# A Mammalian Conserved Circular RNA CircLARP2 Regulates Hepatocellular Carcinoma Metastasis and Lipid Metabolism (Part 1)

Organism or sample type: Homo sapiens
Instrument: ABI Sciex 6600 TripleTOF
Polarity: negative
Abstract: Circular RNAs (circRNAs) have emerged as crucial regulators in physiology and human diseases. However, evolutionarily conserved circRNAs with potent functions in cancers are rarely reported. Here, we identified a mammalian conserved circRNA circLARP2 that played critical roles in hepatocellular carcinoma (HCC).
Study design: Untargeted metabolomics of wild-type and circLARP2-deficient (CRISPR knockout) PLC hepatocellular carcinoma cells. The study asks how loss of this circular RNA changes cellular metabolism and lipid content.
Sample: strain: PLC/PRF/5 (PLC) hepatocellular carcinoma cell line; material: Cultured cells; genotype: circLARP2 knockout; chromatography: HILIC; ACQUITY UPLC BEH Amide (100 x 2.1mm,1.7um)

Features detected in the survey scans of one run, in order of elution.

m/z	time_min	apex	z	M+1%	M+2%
1492.932	12.01	9.6e5	1	87	47
828.519	12.01	3.9e5	1	41	-
1546.186	12.01	3.5e5	1	93	-
1487.129	12.01	1.8e5	-	-	-
283.265	12.01	1.3e5	-	-	-
813.592	12.01	1.3e5	-	-	-
480.312	12.01	1.3e5	-	-	-
874.515	12.03	1.2e6	1	51	14
281.249	12.03	4.8e5	-	-	-
1498.126	12.03	4.8e5	1	114	-
1538.119	12.03	2.6e5	1	72	-
906.636	12.03	2.5e5	-	-	-
1135.724	12.03	2.2e5	-	-	-
964.696	12.03	2.0e5	-	-	-
1555.220	12.03	2.0e5	1	105	64
1524.140	12.03	1.9e5	-	-	-
1580.089	12.03	1.8e5	1	97	-
301.919	12.03	1.5e5	-	-	-
1574.072	12.03	1.3e5	-	-	-
881.682	12.03	1.1e5	-	-	-
1460.111	12.05	7.0e5	1	103	48
780.639	12.05	3.9e5	-	-	-
745.203	12.05	3.5e5	-	-	-
1526.207	12.05	3.1e5	1	85	-
942.503	12.05	2.7e5	1	43	-
807.551	12.05	1.0e5	-	-	-
1479.520	12.07	5.3e5	-	-	-
1105.737	12.07	3.7e5	2	100	-
1492.029	12.07	3.0e5	-	-	-
1500.192	12.07	2.8e5	1	141	80
771.642	12.07	2.8e5	-	-	-
1449.847	12.07	2.7e5	-	-	-
1540.139	12.07	2.3e5	-	-	-
1489.512	12.07	2.0e5	1	137	-
1530.190	12.07	1.9e5	1	121	-
1451.857	12.07	1.2e5	-	-	-
803.521	12.07	1.2e5	-	-	-
882.534	12.07	1.2e5	-	-	-
764.560	12.08	7.1e5	1	43	-
1479.020	12.08	7.0e5	1	43	-
